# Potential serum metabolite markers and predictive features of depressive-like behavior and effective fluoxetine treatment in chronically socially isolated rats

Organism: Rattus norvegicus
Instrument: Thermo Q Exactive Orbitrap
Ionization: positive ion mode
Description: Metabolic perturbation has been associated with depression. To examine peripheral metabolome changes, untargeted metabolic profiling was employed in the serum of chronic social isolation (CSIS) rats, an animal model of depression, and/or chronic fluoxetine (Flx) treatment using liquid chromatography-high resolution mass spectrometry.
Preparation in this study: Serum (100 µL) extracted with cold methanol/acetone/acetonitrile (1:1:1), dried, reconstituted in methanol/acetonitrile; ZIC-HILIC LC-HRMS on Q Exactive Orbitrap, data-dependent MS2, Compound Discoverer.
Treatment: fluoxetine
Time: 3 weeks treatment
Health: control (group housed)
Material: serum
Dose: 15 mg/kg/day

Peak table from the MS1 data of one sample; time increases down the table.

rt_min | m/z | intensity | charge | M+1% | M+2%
28.76 | 368.3516 | 8.1e4 | - | - | -
28.76 | 110.5216 | 3.5e4 | - | - | -
28.76 | 174.9531 | 3.4e4 | - | - | -
28.76 | 130.0496 | 2.1e4 | - | - | -
28.76 | 130.0649 | 2.1e4 | - | - | -
28.81 | 130.0861 | 4.1e5 | - | - | -
28.81 | 83.0553 | 1.3e5 | - | - | -
28.81 | 83.0804 | 8.7e4 | - | - | -
28.81 | 83.0484 | 5.0e4 | - | - | -
28.81 | 106.0525 | 4.9e4 | - | - | -
28.81 | 83.0749 | 4.5e4 | - | - | -
28.81 | 786.5973 | 2.2e4 | 1 | 69 | -
28.81 | 184.9327 | 2.2e4 | - | - | -
28.81 | 223.1063 | 2.1e4 | - | - | -
28.87 | 83.0418 | 4.5e4 | - | - | -
28.87 | 100.0790 | 4.5e4 | - | - | -
28.92 | 60.0446 | 1.5e6 | - | - | -
28.92 | 84.0806 | 8.2e5 | - | - | -
28.98 | 61.0398 | 1.3e6 | 1 | 2 | -
28.98 | 84.0573 | 8.6e5 | 1 | 6 | -
28.98 | 89.0425 | 2.4e4 | - | - | -
29.04 | 67.0417 | 2.0e5 | - | - | -
29.09 | 84.0573 | 9.1e5 | 1 | 6 | -
29.09 | 102.0660 | 2.7e5 | - | - | -
29.09 | 101.0708 | 1.7e5 | - | - | -
29.15 | 88.0392 | 5.4e5 | - | - | -
29.15 | 414.3357 | 2.1e4 | - | - | -
29.21 | 83.0517 | 1.0e5 | - | - | -
29.21 | 83.0403 | 8.3e4 | - | - | -
29.26 | 61.0398 | 1.1e6 | - | - | -
29.26 | 62.0368 | 1.9e4 | - | - | -
29.32 | 60.0446 | 1.3e6 | 1 | 4 | -
29.32 | 84.0806 | 6.3e5 | - | - | -
29.32 | 88.0391 | 5.8e5 | - | - | -
29.32 | 130.0861 | 3.9e5 | - | - | -
29.32 | 83.0684 | 9.3e4 | - | - | -
29.32 | 369.3539 | 2.8e4 | - | - | -
29.38 | 61.0398 | 1.1e6 | - | - | -
29.38 | 83.0527 | 9.9e4 | - | - | -
29.38 | 145.0493 | 3.5e4 | - | - | -
29.49 | 83.0735 | 4.2e4 | - | - | -
29.55 | 88.0391 | 5.1e5 | - | - | -
29.55 | 61.0479 | 3.7e4 | - | - | -
29.61 | 104.1068 | 1.3e6 | - | - | -
29.61 | 82.0480 | 2.4e5 | - | - | -
29.61 | 83.0689 | 1.3e5 | - | - | -
29.61 | 83.0808 | 7.2e4 | - | - | -
29.67 | 84.0573 | 6.8e5 | - | - | -
29.67 | 83.0581 | 6.5e5 | 1 | 4 | -
29.67 | 64.0159 | 2.9e5 | - | - | -
29.73 | 118.0861 | 7.6e5 | - | - | -
29.78 | 104.1068 | 1.3e6 | - | - | -
29.78 | 118.1224 | 8.0e4 | - | - | -
29.90 | 133.0631 | 2.1e4 | - | - | -
30.02 | 74.0964 | 5.1e5 | - | - | -
30.02 | 124.0887 | 2.9e4 | - | - | -
30.08 | 100.0790 | 3.8e4 | - | - | -
30.08 | 117.1020 | 2.0e4 | - | - | -
30.13 | 118.0861 | 7.8e5 | - | - | -
30.13 | 130.0861 | 4.2e5 | - | - | -
30.13 | 72.0808 | 1.6e5 | - | - | -
30.13 | 106.0525 | 3.7e4 | - | - | -
30.19 | 60.0446 | 4.4e5 | - | - | -
30.19 | 100.0720 | 3.6e4 | - | - | -
30.19 | 141.1020 | 2.7e4 | - | - | -
30.48 | 83.0687 | 6.7e4 | - | - | -
30.54 | 118.0861 | 8.4e5 | - | - | -
30.54 | 132.1017 | 7.8e5 | - | - | -
30.54 | 88.0392 | 6.2e5 | - | - | -
30.54 | 108.0680 | 4.0e5 | - | - | -
30.54 | 82.0480 | 2.6e5 | - | - | -
30.54 | 67.0417 | 1.5e5 | - | - | -
30.60 | 60.0446 | 4.4e5 | - | - | -
30.60 | 124.0887 | 2.4e4 | - | - | -
30.71 | 133.0632 | 2.1e4 | - | - | -
30.83 | 118.0861 | 6.7e5 | - | - | -
30.83 | 98.0599 | 2.2e5 | - | - | -
30.83 | 83.0812 | 2.7e4 | - | - | -
30.95 | 104.1068 | 8.7e5 | - | - | -
30.95 | 60.0446 | 4.5e5 | - | - | -
30.95 | 343.3394 | 6.2e4 | 1 | 11 | -
30.95 | 81.0471 | 4.3e4 | - | - | -
31.01 | 88.0392 | 5.6e5 | - | - | -
31.01 | 84.0573 | 4.5e5 | - | - | -
31.01 | 130.0861 | 3.9e5 | - | - | -
31.01 | 74.0964 | 3.5e5 | - | - | -
31.01 | 64.0160 | 2.5e5 | - | - | -
31.01 | 139.0500 | 3.6e4 | - | - | -
31.01 | 133.0632 | 2.7e4 | - | - | -
31.13 | 96.0573 | 2.5e4 | - | - | -
31.43 | 84.0661 | 4.7e4 | - | - | -
31.43 | 83.0493 | 2.2e4 | - | - | -
31.48 | 76.0393 | 3.6e4 | - | - | -
31.48 | 83.0700 | 3.6e4 | - | - | -
31.54 | 104.1068 | 5.2e5 | - | - | -
31.54 | 83.0515 | 5.2e4 | - | - | -
31.54 | 124.0887 | 2.3e4 | - | - | -
31.60 | 60.0446 | 4.2e5 | - | - | -
31.60 | 130.0861 | 3.5e5 | - | - | -
31.60 | 108.0680 | 3.2e5 | - | - | -
31.60 | 133.0632 | 2.2e4 | - | - | -
31.78 | 61.0398 | 4.2e5 | - | - | -
31.78 | 106.0524 | 3.3e4 | - | - | -
31.90 | 82.0526 | 3.9e4 | - | - | -
31.96 | 83.0712 | 1.9e4 | - | - | -
32.14 | 83.0519 | 7.0e4 | - | - | -
32.19 | 83.0803 | 4.0e4 | - | - | -
32.25 | 67.0417 | 1.2e5 | - | - | -
32.25 | 83.0688 | 5.4e4 | - | - | -
32.37 | 104.1068 | 9.7e5 | - | - | -
32.37 | 130.0861 | 4.1e5 | - | - | -
32.37 | 83.0819 | 4.2e4 | - | - | -
32.43 | 74.0964 | 4.1e5 | - | - | -
32.43 | 108.0680 | 3.7e5 | - | - | -
32.43 | 94.0651 | 2.4e4 | - | - | -
32.49 | 83.0809 | 3.4e4 | - | - | -
32.55 | 72.0807 | 1.3e5 | - | - | -
32.67 | 84.0573 | 3.2e5 | - | - | -
32.73 | 133.0631 | 1.9e4 | - | - | -
32.78 | 118.0861 | 6.6e5 | - | - | -
